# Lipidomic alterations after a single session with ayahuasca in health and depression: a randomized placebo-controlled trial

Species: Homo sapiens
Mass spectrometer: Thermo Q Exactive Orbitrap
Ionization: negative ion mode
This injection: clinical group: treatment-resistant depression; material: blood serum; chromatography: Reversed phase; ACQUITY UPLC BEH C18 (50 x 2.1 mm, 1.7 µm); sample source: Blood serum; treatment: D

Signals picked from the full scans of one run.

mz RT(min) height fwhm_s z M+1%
618.2981 13.16 4.0e5 21 - -
359.9393 13.16 3.8e5 21 - -
338.9371 13.16 2.8e5 14 - -
159.1025 13.16 2.6e5 13 - -
247.1184 13.16 1.9e5 11 - -
373.2232 13.16 1.8e5 4 - -
470.2795 13.17 4.0e5 26 - -
441.9422 13.17 3.9e5 15 - -
520.2806 13.17 3.7e5 20 - -
547.9897 13.17 3.1e5 14 - -
299.1129 13.17 2.1e5 8 - -
420.9404 13.17 1.8e5 6 - -
325.2007 13.17 1.4e5 8 - -
390.0006 13.18 4.8e5 14 - -
493.3383 13.18 4.2e5 25 - -
135.0452 13.18 2.1e5 17 - -
414.9231 13.20 4.1e5 12 - -
332.9203 13.20 4.1e5 21 - -
187.0612 13.20 3.2e5 54 - -
250.9814 13.20 3.1e5 18 - -
334.9172 13.20 2.7e5 17 - -
307.9976 13.20 2.3e5 13 - -
411.1791 13.20 2.3e5 6 - -
250.9170 13.20 2.1e5 18 - -
319.1761 13.20 1.9e5 5 - -
144.1110 13.20 1.8e5 7 - -
217.0132 13.21 4.6e5 6 - -
198.9755 13.21 4.4e5 16 - -
125.0431 13.21 3.5e5 17 - -
684.5976 13.21 2.7e5 11 - -
433.2078 13.21 2.6e5 13 - -
593.2767 13.21 2.5e5 16 - -
444.9848 13.22 4.0e5 14 - -
301.0776 13.22 3.6e5 31 - -
364.9785 13.22 3.3e5 10 - -
547.3115 13.22 2.8e5 12 - -
194.9885 13.22 2.5e5 18 - -
419.2284 13.22 2.3e5 4 - -
473.2388 13.22 2.2e5 6 - -
340.9342 13.22 2.1e5 8 - -
244.0438 13.22 1.8e5 9 - -
602.9737 13.23 4.3e5 11 - -
615.3234 13.23 4.0e5 15 - -
443.0452 13.23 3.7e5 11 - -
274.9715 13.23 3.1e5 16 - -
169.0169 13.23 2.8e5 12 - -
140.9723 13.23 2.5e5 25 - -
416.9202 13.23 2.5e5 14 - -
503.2859 13.23 2.1e5 11 - -
296.0652 13.23 1.9e5 5 - -
169.0506 13.24 3.7e5 17 - -
282.9756 13.24 3.2e5 10 - -
522.9682 13.24 2.8e5 12 - -
709.0208 13.24 2.8e5 9 - -
150.0017 13.24 2.7e5 11 - -
479.3225 13.24 2.6e5 14 - -
496.9264 13.24 2.5e5 10 - -
399.2389 13.24 1.8e5 7 - -
416.9741 13.26 3.7e5 21 - -
225.0379 13.26 3.2e5 8 - -
376.9539 13.26 2.6e5 15 - -
150.0560 13.26 2.6e5 8 - -
153.0920 13.26 2.2e5 19 - -
313.1293 13.26 2.2e5 17 - -
340.9869 13.26 1.9e5 4 - -
439.9708 13.26 1.8e5 6 - -
363.9853 13.26 1.7e5 5 - -
551.0321 13.27 3.6e5 7 - -
258.9841 13.27 3.5e5 40 - -
225.9945 13.27 3.3e5 18 - -
217.0891 13.27 3.2e5 6 - -
937.8970 13.27 2.8e5 10 - -
868.6053 13.27 2.7e5 8 - -
314.9278 13.27 2.6e5 7 - -
207.0662 13.27 2.4e5 5 - -
183.1025 13.27 1.9e5 6 - -
440.9647 13.28 4.5e5 17 - -
306.0265 13.28 4.5e5 15 - -
388.0295 13.28 4.1e5 7 - -
483.0014 13.28 3.6e5 16 - -
286.0030 13.28 3.3e5 17 - -
396.9305 13.28 2.8e5 9 - -
402.9974 13.28 2.7e5 14 - -
197.0819 13.28 2.6e5 6 - -
125.0608 13.28 2.5e5 17 - -
201.0305 13.28 2.0e5 21 - -
146.9690 13.28 1.8e5 15 - -
468.3084 13.29 4.2e5 19 - -
742.5391 13.29 3.6e5 16 - -
613.0020 13.29 3.5e5 11 - -
199.0612 13.29 3.5e5 24 - -
224.0233 13.29 3.3e5 18 - -
440.9496 13.29 2.6e5 6 - -
241.0566 13.29 2.4e5 21 - -
264.1604 13.29 2.3e5 7 - -
298.2468 13.29 2.2e5 4 - -
187.1338 13.29 2.2e5 9 - -
451.9711 13.29 1.8e5 6 - -
216.9169 13.30 3.6e5 14 - -
900.5947 13.30 3.6e5 4 - -
